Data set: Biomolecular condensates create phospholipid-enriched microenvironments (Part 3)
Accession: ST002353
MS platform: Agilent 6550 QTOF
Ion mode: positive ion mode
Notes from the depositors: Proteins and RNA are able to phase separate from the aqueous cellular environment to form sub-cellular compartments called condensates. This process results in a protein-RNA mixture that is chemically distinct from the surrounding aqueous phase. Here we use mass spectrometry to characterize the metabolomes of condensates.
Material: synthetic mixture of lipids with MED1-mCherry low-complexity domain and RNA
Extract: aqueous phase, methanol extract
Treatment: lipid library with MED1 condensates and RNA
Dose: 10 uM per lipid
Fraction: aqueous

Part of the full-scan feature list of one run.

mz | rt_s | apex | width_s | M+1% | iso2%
469.403 | 8 | 1.6e3 | 27 | - | -
303.234 | 8 | 1.4e3 | 11 | - | -
282.250 | 8 | 1.2e3 | 13 | - | -
495.440 | 10 | 1.2e3 | 5 | - | -
223.205 | 10 | 1.2e3 | 13 | - | -
430.387 | 10 | 1.2e3 | 16 | - | -
335.222 | 10 | 1.1e3 | 6 | - | -
281.174 | 11 | 1.8e3 | 28 | - | -
137.046 | 11 | 1.5e3 | 22 | - | -
388.269 | 11 | 1.3e3 | 9 | - | -
412.309 | 11 | 9.6e2 | 7 | - | -
360.239 | 12 | 1.4e3 | 15 | - | -
385.386 | 12 | 1.1e3 | 7 | - | -
455.429 | 13 | 1.5e3 | 11 | - | -
268.234 | 13 | 1.3e3 | 20 | - | -
424.379 | 13 | 1.1e3 | 7 | - | -
399.325 | 14 | 1.8e3 | 17 | - | -
469.442 | 14 | 1.5e3 | 28 | - | -
439.350 | 14 | 1.5e3 | 20 | - | -
253.252 | 14 | 1.4e3 | 8 | - | -
124.102 | 14 | 1.3e3 | 13 | - | -
207.175 | 14 | 9.3e2 | 5 | - | -
254.218 | 15 | 1.6e3 | 16 | - | -
438.433 | 15 | 1.2e3 | 7 | - | -
100.076 | 15 | 1.1e3 | 10 | - | -
467.381 | 16 | 1.3e3 | 11 | - | -
371.369 | 16 | 1.1e3 | 17 | - | -
467.414 | 17 | 2.3e3 | 13 | - | -
383.288 | 17 | 1.6e3 | 18 | - | -
318.227 | 17 | 1.6e3 | 28 | - | -
500.428 | 17 | 1.2e3 | 11 | - | -
580.531 | 17 | 1.0e3 | 10 | - | -
249.184 | 18 | 2.0e3 | 21 | - | -
430.317 | 18 | 1.4e3 | 16 | - | -
234.184 | 18 | 1.3e3 | 19 | - | -
260.222 | 18 | 1.2e3 | 7 | - | -
374.254 | 18 | 1.2e3 | 6 | - | -
424.418 | 18 | 1.1e3 | 8 | - | -
427.358 | 19 | 1.5e3 | 13 | - | -
407.351 | 19 | 1.3e3 | 24 | - | -
386.359 | 20 | 1.7e3 | 22 | - | -
393.336 | 20 | 1.5e3 | 18 | - | -
309.169 | 20 | 1.3e3 | 15 | - | -
343.301 | 21 | 3.2e3 | 15 | - | -
317.250 | 21 | 2.2e3 | 19 | - | -
372.345 | 21 | 2.2e3 | 17 | - | -
401.344 | 21 | 2.0e3 | 21 | - | -
212.170 | 21 | 1.9e3 | 12 | - | -
453.429 | 21 | 1.7e3 | 14 | - | -
238.144 | 21 | 1.3e3 | 9 | - | -
479.481 | 21 | 1.1e3 | 9 | - | -
421.366 | 21 | 1.0e3 | 9 | - | -
694.140 | 21 | 1.0e3 | 6 | - | -
260.150 | 22 | 1.4e3 | 18 | - | -
163.148 | 22 | 1.1e3 | 25 | - | -
306.244 | 22 | 9.5e2 | 11 | - | -
425.398 | 23 | 1.8e3 | 15 | - | -
113.096 | 23 | 1.7e3 | 14 | - | -
204.160 | 23 | 1.6e3 | 9 | - | -
318.264 | 23 | 1.6e3 | 4 | - | -
321.278 | 23 | 1.6e3 | 25 | - | -
329.243 | 23 | 1.6e3 | 16 | - | -
183.175 | 23 | 1.6e3 | 24 | - | -
274.237 | 23 | 1.4e3 | 12 | - | -
216.125 | 23 | 1.3e3 | 16 | - | -
288.251 | 23 | 1.3e3 | 15 | - | -
429.375 | 23 | 1.2e3 | 9 | - | -
315.306 | 23 | 1.2e3 | 19 | - | -
161.133 | 23 | 1.1e3 | 12 | - | -
413.415 | 23 | 9.6e2 | 12 | - | -
166.088 | 24 | 2.0e3 | 15 | - | -
181.158 | 24 | 1.6e3 | 12 | - | -
481.428 | 24 | 1.6e3 | 26 | - | -
413.339 | 24 | 1.6e3 | 11 | - | -
313.208 | 24 | 1.5e3 | 14 | - | -
291.231 | 24 | 1.3e3 | 11 | - | -
226.188 | 24 | 1.3e3 | 11 | - | -
479.445 | 24 | 1.2e3 | 14 | - | -
281.282 | 24 | 1.0e3 | 8 | - | -
43.017 | 25 | 1.4e3 | 20 | - | -
155.070 | 26 | 1.6e3 | 11 | - | -
332.279 | 26 | 1.5e3 | 15 | - | -
116.107 | 26 | 1.5e3 | 17 | - | -
538.483 | 26 | 1.5e3 | 25 | - | -
540.459 | 26 | 1.4e3 | 12 | - | -
335.257 | 26 | 1.2e3 | 16 | - | -
528.461 | 26 | 1.1e3 | 10 | - | -
344.207 | 26 | 1.1e3 | 10 | - | -
211.205 | 27 | 1.8e3 | 28 | - | -
428.408 | 27 | 1.6e3 | 18 | - | -
83.085 | 27 | 1.6e3 | 8 | - | -
402.356 | 27 | 1.6e3 | 21 | - | -
552.534 | 27 | 1.6e3 | 20 | - | -
407.387 | 27 | 1.6e3 | 21 | - | -
425.335 | 27 | 1.5e3 | 9 | - | -
580.565 | 27 | 1.4e3 | 18 | - | -
246.134 | 27 | 1.3e3 | 16 | - | -
424.382 | 27 | 1.3e3 | 20 | - | -
357.354 | 27 | 1.3e3 | 8 | - | -
260.221 | 27 | 1.2e3 | 8 | - | -
385.306 | 28 | 1.7e3 | 18 | - | -
455.426 | 29 | 1.5e3 | 16 | - | -
411.319 | 29 | 1.5e3 | 7 | - | -
455.388 | 29 | 1.4e3 | 25 | - | -
142.093 | 29 | 1.3e3 | 11 | - | -
402.286 | 29 | 1.3e3 | 24 | - | -
315.269 | 30 | 2.7e3 | 15 | - | -
467.445 | 30 | 1.9e3 | 16 | - | -
410.402 | 30 | 1.6e3 | 12 | - | -
427.393 | 30 | 1.6e3 | 6 | - | -
381.300 | 30 | 1.5e3 | 16 | - | -
359.296 | 30 | 1.4e3 | 20 | - | -
193.159 | 30 | 1.3e3 | 5 | - | -
415.360 | 30 | 1.3e3 | 6 | - | -
442.420 | 30 | 1.3e3 | 7 | - | -
255.266 | 30 | 1.2e3 | 18 | - | -
500.394 | 30 | 1.2e3 | 9 | - | -
343.339 | 30 | 1.2e3 | 6 | - | -
398.292 | 30 | 1.1e3 | 6 | - | -
443.354 | 30 | 1.1e3 | 22 | - | -
151.148 | 31 | 1.4e3 | 16 | - | -
343.304 | 32 | 2.4e3 | 8 | - | -
329.322 | 32 | 1.2e3 | 13 | - | -
279.160 | 37 | 4.5e4 | 42 | - | -
641.108 | 37 | 3.5e4 | 15 | - | -
209.189 | 37 | 3.4e4 | 42 | - | -
171.138 | 37 | 3.3e4 | 12 | - | -
239.163 | 37 | 3.1e4 | 29 | - | -
433.103 | 37 | 3.1e4 | 4 | - | -
149.060 | 37 | 2.9e4 | 7 | - | -
952.172 | 37 | 2.6e4 | 4 | - | -
271.226 | 37 | 2.3e4 | 5 | - | -
299.258 | 40 | 2.5e4 | 11 | - | -
313.238 | 40 | 2.3e4 | 7 | - | -
253.264 | 41 | 3.5e4 | 14 | - | -
338.233 | 41 | 2.3e4 | 8 | - | -
331.054 | 42 | 4.6e4 | 16 | - | -
236.165 | 42 | 3.2e4 | 42 | - | -
203.106 | 42 | 2.9e4 | 41 | - | -
143.082 | 49 | 4.6e4 | 15 | - | -
213.185 | 51 | 4.2e4 | 43 | - | -
199.169 | 51 | 3.0e4 | 44 | - | -
171.138 | 51 | 2.8e4 | 27 | - | -
280.191 | 51 | 2.7e4 | 22 | - | -
241.216 | 52 | 4.8e4 | 43 | - | -
307.300 | 52 | 4.8e4 | 30 | - | -
209.156 | 52 | 4.8e4 | 42 | - | -
227.200 | 52 | 4.6e4 | 43 | - | -
255.232 | 52 | 4.4e4 | 42 | - | -
196.170 | 52 | 3.6e4 | 40 | - | -
224.165 | 52 | 3.1e4 | 41 | - | -
354.286 | 52 | 2.8e4 | 45 | - | -
221.175 | 53 | 2.4e4 | 26 | - | -
491.292 | 57 | 2.6e4 | 7 | - | -
440.268 | 59 | 3.5e4 | 9 | - | -
458.316 | 60 | 2.8e4 | 9 | - | -
408.369 | 61 | 4.8e4 | 13 | 39 | -
394.353 | 61 | 4.3e4 | 12 | - | -
378.358 | 61 | 3.6e4 | 11 | - | -
364.343 | 61 | 3.4e4 | 11 | - | -
336.320 | 61 | 2.4e4 | 10 | - | -
474.310 | 62 | 4.0e4 | 11 | - | -
934.640 | 62 | 3.8e4 | 18 | - | -
380.338 | 62 | 3.1e4 | 12 | - | -
350.328 | 62 | 2.8e4 | 11 | - | -
460.295 | 62 | 2.7e4 | 9 | - | -
706.453 | 62 | 2.4e4 | 18 | - | -
444.300 | 62 | 2.1e4 | 5 | - | -
344.229 | 62 | 1.8e4 | 6 | - | -
424.364 | 63 | 4.8e4 | 12 | 35 | -
518.337 | 63 | 3.7e4 | 13 | - | -
372.239 | 63 | 2.9e4 | 22 | - | -
553.275 | 63 | 2.1e4 | 10 | - | -
239.157 | 66 | 3.3e4 | 9 | - | -
267.196 | 66 | 2.8e4 | 26 | - | -
935.644 | 66 | 2.2e4 | 15 | - | -
283.226 | 67 | 4.5e4 | 42 | - | -
276.195 | 67 | 4.4e4 | 23 | - | -
432.238 | 67 | 4.1e4 | 40 | - | -
313.237 | 67 | 3.6e4 | 27 | - | -
285.207 | 67 | 3.5e4 | 41 | - | -
341.305 | 67 | 2.8e4 | 24 | - | -
236.129 | 67 | 2.7e4 | 23 | - | -
323.185 | 67 | 2.7e4 | 30 | - | -
327.254 | 67 | 2.7e4 | 26 | - | -
330.265 | 67 | 2.5e4 | 18 | - | -
315.257 | 67 | 2.4e4 | 19 | - | -
355.285 | 67 | 2.3e4 | 25 | - | -
349.346 | 67 | 2.2e4 | 15 | - | -
314.271 | 67 | 2.2e4 | 24 | - | -
230.175 | 67 | 2.2e4 | 16 | - | -
163.075 | 67 | 2.0e4 | 13 | - | -
211.133 | 67 | 2.0e4 | 12 | - | -
286.239 | 67 | 2.0e4 | 15 | - | -
325.310 | 67 | 2.0e4 | 15 | - | -
253.179 | 67 | 2.0e4 | 11 | - | -
328.287 | 67 | 1.9e4 | 14 | - | -
243.195 | 67 | 1.9e4 | 9 | - | -
369.301 | 67 | 1.8e4 | 7 | - | -
239.200 | 67 | 1.8e4 | 7 | - | -
344.282 | 67 | 1.8e4 | 14 | - | -
275.164 | 67 | 1.7e4 | 5 | - | -
585.431 | 67 | 1.7e4 | 7 | - | -
370.333 | 67 | 1.6e4 | 7 | - | -
279.231 | 67 | 1.6e4 | 5 | - | -
235.170 | 67 | 1.5e4 | 6 | - | -
367.322 | 67 | 1.5e4 | 6 | - | -
326.203 | 68 | 4.5e4 | 42 | - | -
312.189 | 68 | 4.2e4 | 25 | - | -
311.257 | 68 | 4.1e4 | 41 | - | -
254.175 | 68 | 4.1e4 | 41 | - | -
207.065 | 68 | 4.0e4 | 24 | - | -
297.279 | 68 | 3.7e4 | 42 | - | -
313.273 | 68 | 3.7e4 | 42 | - | -
271.191 | 68 | 3.4e4 | 41 | - | -
213.149 | 68 | 3.4e4 | 42 | - | -
283.263 | 68 | 3.4e4 | 42 | - | -
285.242 | 68 | 3.3e4 | 42 | - | -
370.259 | 68 | 3.2e4 | 42 | - | -
257.176 | 68 | 3.1e4 | 42 | - | -
325.273 | 68 | 3.1e4 | 26 | - | -
299.223 | 68 | 3.0e4 | 26 | - | -
327.289 | 68 | 2.9e4 | 26 | - | -
249.185 | 68 | 2.7e4 | 26 | - | -
243.160 | 68 | 2.6e4 | 26 | - | -
311.294 | 68 | 2.5e4 | 25 | - | -
257.211 | 68 | 2.4e4 | 26 | - | -
246.170 | 68 | 2.4e4 | 18 | - | -
339.289 | 68 | 2.4e4 | 24 | - | -
341.270 | 68 | 2.4e4 | 24 | - | -
309.171 | 68 | 2.3e4 | 17 | - | -
355.320 | 68 | 2.3e4 | 13 | - | -
353.304 | 68 | 2.1e4 | 16 | - | -
301.240 | 68 | 2.0e4 | 14 | - | -
267.229 | 68 | 2.0e4 | 11 | - | -
256.263 | 68 | 2.0e4 | 8 | - | -
372.315 | 68 | 2.0e4 | 15 | - | -
222.121 | 68 | 1.9e4 | 16 | - | -
267.123 | 68 | 1.9e4 | 7 | - | -
341.197 | 68 | 1.9e4 | 10 | - | -
210.117 | 68 | 1.8e4 | 7 | - | -
253.215 | 68 | 1.8e4 | 7 | - | -
289.251 | 68 | 1.8e4 | 8 | - | -
267.160 | 68 | 1.8e4 | 8 | - | -
329.271 | 68 | 1.8e4 | 9 | - | -
222.149 | 68 | 1.8e4 | 9 | - | -
343.287 | 68 | 1.8e4 | 7 | - | -
369.336 | 68 | 1.8e4 | 6 | - | -
258.208 | 68 | 1.7e4 | 9 | - | -
328.212 | 68 | 1.7e4 | 7 | - | -
273.209 | 68 | 1.7e4 | 6 | - | -
111.044 | 68 | 1.6e4 | 15 | - | -
287.187 | 68 | 1.6e4 | 4 | - | -
265.216 | 68 | 1.6e4 | 5 | - | -
185.154 | 68 | 1.6e4 | 17 | - | -
388.306 | 68 | 1.6e4 | 4 | - | -
255.195 | 69 | 4.8e4 | 42 | - | -
241.181 | 69 | 4.6e4 | 42 | - | -
154.086 | 69 | 4.4e4 | 26 | - | -
297.242 | 69 | 4.3e4 | 42 | - | -
227.164 | 69 | 4.1e4 | 42 | - | -
195.138 | 69 | 3.2e4 | 42 | - | -
299.258 | 69 | 3.2e4 | 26 | - | -
149.060 | 69 | 3.0e4 | 27 | - | -
271.227 | 69 | 2.7e4 | 26 | - | -
280.191 | 69 | 2.5e4 | 17 | - | -
229.144 | 69 | 2.4e4 | 17 | - | -
199.134 | 69 | 2.3e4 | 15 | - | -
284.295 | 69 | 2.1e4 | 9 | - | -
342.302 | 69 | 2.1e4 | 13 | - | -
167.107 | 69 | 2.0e4 | 14 | - | -
629.153 | 69 | 2.0e4 | 4 | - | -
251.199 | 69 | 2.0e4 | 15 | - | -
259.157 | 69 | 1.9e4 | 13 | - | -
363.362 | 69 | 1.8e4 | 8 | - | -
308.280 | 69 | 1.8e4 | 13 | - | -
287.226 | 69 | 1.8e4 | 6 | - | -
244.191 | 69 | 1.8e4 | 7 | - | -
95.085 | 69 | 1.8e4 | 4 | - | -
265.181 | 69 | 1.7e4 | 7 | - | -
360.275 | 69 | 1.7e4 | 14 | - | -
232.156 | 69 | 1.6e4 | 5 | - | -
215.128 | 69 | 1.6e4 | 4 | - | -
317.056 | 70 | 3.0e4 | 21 | - | -
342.228 | 70 | 3.0e4 | 42 | - | -
265.253 | 70 | 1.8e4 | 9 | - | -
309.205 | 70 | 1.5e4 | 6 | - | -
556.444 | 71 | 4.8e4 | 4 | - | -
368.255 | 73 | 4.0e4 | 41 | - | -
322.295 | 73 | 2.0e4 | 13 | - | -
316.251 | 73 | 2.0e4 | 12 | - | -
374.290 | 73 | 1.7e4 | 14 | - | -
223.169 | 74 | 2.4e4 | 18 | - | -
181.122 | 74 | 2.3e4 | 16 | - | -
300.255 | 74 | 2.2e4 | 18 | - | -
775.594 | 74 | 2.0e4 | 13 | - | -
161.096 | 74 | 1.9e4 | 16 | - | -
305.271 | 74 | 1.7e4 | 15 | - | -
381.986 | 75 | 2.9e4 | 6 | - | -
1337.078 | 79 | 1.9e4 | 6 | 85 | -
30.553 | 79 | 1.2e4 | 4 | - | -
30.612 | 79 | 1.2e4 | 4 | - | -
902.897 | 80 | 2.9e4 | 7 | - | -
623.386 | 80 | 2.3e4 | 5 | 44 | -
31.556 | 80 | 2.2e4 | 4 | - | -
31.497 | 80 | 1.8e4 | 5 | - | -
1342.925 | 80 | 1.5e4 | 5 | 95 | -
31.616 | 80 | 1.5e4 | 4 | - | -
695.444 | 80 | 1.4e4 | 5 | - | -
31.437 | 80 | 1.2e4 | 4 | - | -
683.314 | 80 | 8.2e3 | 5 | - | -
586.439 | 81 | 1.3e4 | 5 | - | -
1221.046 | 81 | 1.2e4 | 4 | - | -
475.301 | 81 | 1.0e4 | 4 | - | -
607.391 | 81 | 9.9e3 | 4 | - | -
758.030 | 81 | 9.4e3 | 4 | - | -
708.512 | 81 | 8.2e3 | 5 | - | -
526.432 | 81 | 6.5e3 | 5 | - | -
943.421 | 82 | 3.7e4 | 8 | 61 | -
487.333 | 82 | 3.5e4 | 4 | - | -
647.459 | 82 | 2.0e4 | 6 | 53 | -
281.248 | 83 | 2.2e4 | 3 | - | -
409.282 | 85 | 3.9e4 | 13 | - | -
767.507 | 86 | 3.4e4 | 4 | - | -
407.302 | 86 | 2.2e4 | 11 | - | -
668.350 | 87 | 2.9e4 | 7 | - | -
242.176 | 88 | 4.6e4 | 13 | - | -
771.646 | 88 | 4.6e4 | 6 | 77 | -
224.164 | 88 | 3.6e4 | 16 | - | -
163.148 | 88 | 4.6e4 | 12 | - | -
408.308 | 88 | 4.2e4 | 15 | - | -
181.158 | 88 | 3.5e4 | 12 | - | -
673.660 | 88 | 2.3e4 | 9 | - | -
198.150 | 88 | 2.3e4 | 10 | - | -
282.278 | 90 | 4.6e4 | 10 | - | -
647.644 | 90 | 3.0e4 | 8 | - | -
312.325 | 90 | 2.7e4 | 9 | - | -
284.294 | 90 | 2.7e4 | 9 | - | -
326.304 | 90 | 3.0e4 | 7 | - | -
361.331 | 90 | 2.7e4 | 6 | - | -
256.262 | 90 | 2.4e4 | 8 | - | -
432.240 | 90 | 2.3e4 | 13 | - | -
324.289 | 92 | 4.7e4 | 8 | - | -
366.301 | 92 | 4.3e4 | 12 | - | -
333.299 | 92 | 4.0e4 | 7 | - | -
319.294 | 92 | 3.4e4 | 6 | - | -
348.290 | 92 | 2.7e4 | 10 | - | -
274.165 | 92 | 2.3e4 | 13 | - | -
372.238 | 92 | 2.1e4 | 10 | - | -
364.345 | 92 | 1.5e4 | 6 | - | -
298.273 | 93 | 4.7e4 | 7 | - | -
312.213 | 93 | 4.1e4 | 4 | - | -
414.321 | 93 | 4.1e4 | 6 | - | -
354.228 | 93 | 3.0e4 | 6 | - | -
249.184 | 93 | 2.8e4 | 4 | - | -
412.388 | 93 | 2.2e4 | 10 | - | -
255.158 | 93 | 2.1e4 | 7 | - | -
871.380 | 93 | 1.7e4 | 9 | - | -
392.314 | 93 | 1.6e4 | 9 | - | -
595.421 | 93 | 1.4e4 | 6 | - | -
508.457 | 93 | 4.8e4 | 5 | 36 | -
391.341 | 93 | 3.2e4 | 5 | - | -
329.196 | 93 | 2.7e4 | 7 | - | -
400.305 | 93 | 2.6e4 | 8 | - | -
225.194 | 93 | 2.6e4 | 6 | - | -
351.310 | 93 | 2.4e4 | 7 | - | -
279.231 | 93 | 1.4e4 | 9 | - | -
158.153 | 93 | 1.3e4 | 4 | - | -
255.204 | 94 | 3.1e4 | 4 | - | -
278.248 | 94 | 2.1e4 | 8 | - | -
335.317 | 94 | 1.7e4 | 7 | - | -
270.243 | 94 | 1.6e4 | 6 | - | -
257.227 | 94 | 1.4e4 | 5 | - | -
437.406 | 94 | 1.4e4 | 4 | - | -
121.101 | 94 | 1.4e4 | 8 | - | -
449.381 | 95 | 4.7e4 | 4 | - | -
480.426 | 95 | 3.6e4 | 4 | - | -
223.205 | 95 | 2.9e4 | 13 | - | -
263.235 | 95 | 2.6e4 | 11 | - | -
332.030 | 95 | 2.2e4 | 6 | - | -
382.295 | 95 | 1.9e4 | 7 | - | -
212.168 | 95 | 1.9e4 | 8 | - | -
272.258 | 95 | 1.5e4 | 5 | - | -
89.070 | 95 | 1.5e4 | 8 | - | -
342.301 | 95 | 1.5e4 | 7 | - | -
176.019 | 95 | 1.3e4 | 6 | - | -
372.273 | 95 | 1.1e4 | 6 | - | -
121.051 | 95 | 1.1e4 | 8 | - | -
135.116 | 95 | 1.0e4 | 6 | - | -
278.211 | 95 | 1.0e4 | 8 | - | -
219.174 | 95 | 9.5e3 | 6 | - | -
259.203 | 95 | 9.1e3 | 7 | - | -
532.124 | 96 | 4.5e4 | 6 | - | -
444.334 | 96 | 4.0e4 | 5 | - | -
175.148 | 96 | 3.5e4 | 16 | - | -
109.100 | 96 | 2.7e4 | 15 | - | -
237.220 | 96 | 1.9e4 | 11 | - | -
213.184 | 96 | 1.7e4 | 10 | - | -
930.191 | 96 | 1.4e4 | 6 | - | -
323.186 | 96 | 1.3e4 | 7 | - | -
